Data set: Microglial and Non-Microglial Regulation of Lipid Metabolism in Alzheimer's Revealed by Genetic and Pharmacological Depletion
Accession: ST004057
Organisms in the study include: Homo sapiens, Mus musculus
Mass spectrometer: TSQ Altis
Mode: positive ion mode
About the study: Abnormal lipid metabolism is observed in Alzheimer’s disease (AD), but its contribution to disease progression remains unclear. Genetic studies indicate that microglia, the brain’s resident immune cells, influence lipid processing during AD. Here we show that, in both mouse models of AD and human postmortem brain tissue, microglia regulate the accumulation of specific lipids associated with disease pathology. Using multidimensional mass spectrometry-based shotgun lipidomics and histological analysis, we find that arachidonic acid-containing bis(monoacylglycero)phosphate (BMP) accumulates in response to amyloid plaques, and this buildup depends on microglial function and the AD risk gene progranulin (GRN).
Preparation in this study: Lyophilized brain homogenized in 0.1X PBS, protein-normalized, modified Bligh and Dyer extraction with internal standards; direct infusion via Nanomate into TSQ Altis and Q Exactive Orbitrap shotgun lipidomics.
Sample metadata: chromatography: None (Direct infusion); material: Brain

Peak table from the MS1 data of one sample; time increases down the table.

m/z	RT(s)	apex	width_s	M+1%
609.3	387	3.8e5	76	-
601.0	388	4.0e5	14	-
874.9	388	3.6e5	20	-
888.5	388	6.9e5	26	-
752.5	388	6.6e5	348	-
689.3	388	4.2e5	13	-
881.5	388	3.4e5	30	-
910.1	390	3.3e5	5	-
636.0	391	4.3e5	6	-
639.0	391	3.5e5	14	-
642.5	392	3.6e5	55	-
638.3	392	6.7e5	10	-
687.3	392	3.4e5	18	-
719.1	393	3.5e5	10	-
858.1	394	3.4e5	6	-
915.4	395	4.0e5	29	-
645.2	396	4.6e5	10	-
749.1	396	3.7e5	22	-
625.5	396	3.6e5	6	-
604.4	397	4.5e5	7	-
604.9	397	4.0e5	6	-
731.5	398	7.2e5	8	-
802.9	398	3.9e5	6	-
648.6	399	3.3e5	32	-
928.9	400	3.4e5	6	-
601.3	402	6.8e5	10	-
719.6	403	3.4e5	4	-
703.6	404	3.4e5	61	-
772.9	404	3.3e5	15	-
803.3	405	4.9e5	9	-
922.5	405	3.3e5	35	61
641.2	406	3.6e5	18	-
786.9	407	4.2e5	5	-
762.2	407	3.8e5	7	-
822.7	408	4.6e5	9	-
647.3	408	3.5e5	12	-
640.8	409	7.5e5	4	-
673.5	410	3.9e5	4	-
829.6	412	3.7e5	12	-
860.1	415	3.7e5	7	-
